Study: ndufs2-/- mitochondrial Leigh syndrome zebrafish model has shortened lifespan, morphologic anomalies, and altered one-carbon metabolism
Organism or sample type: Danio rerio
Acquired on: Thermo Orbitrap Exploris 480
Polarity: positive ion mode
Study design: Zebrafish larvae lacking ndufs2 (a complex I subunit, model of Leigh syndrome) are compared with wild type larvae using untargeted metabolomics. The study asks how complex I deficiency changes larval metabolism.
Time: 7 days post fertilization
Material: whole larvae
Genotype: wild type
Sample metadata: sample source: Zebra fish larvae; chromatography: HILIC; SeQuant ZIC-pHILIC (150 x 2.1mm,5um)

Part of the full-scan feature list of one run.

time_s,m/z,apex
286,126.066,1.1e5
286,201.075,9.1e4
286,193.060,8.9e4
286,731.352,8.4e4
286,200.997,7.4e4
287,210.134,1.2e6
287,236.082,7.3e5
287,354.153,5.8e5
287,236.075,4.8e5
287,278.094,3.1e5
287,236.083,2.7e5
287,166.087,2.5e5
287,672.394,1.8e5
287,274.177,1.5e5
287,318.088,1.5e5
287,521.273,1.3e5
287,359.193,1.1e5
287,236.090,9.5e4
287,180.052,8.9e4
289,171.132,1.3e6
289,297.097,7.8e5
289,111.092,6.6e5
289,313.126,6.2e5
289,236.072,1.8e5
289,210.063,1.8e5
289,378.090,1.4e5
289,673.389,1.3e5
289,320.088,1.1e5
289,300.192,9.6e4
289,439.267,8.8e4
289,94.045,8.8e4
289,178.123,8.0e4
290,336.054,6.7e5
290,220.083,6.7e5
290,635.155,5.6e5
290,296.104,2.1e5
290,278.084,1.8e5
290,188.055,1.5e5
290,167.070,1.1e5
290,512.226,1.1e5
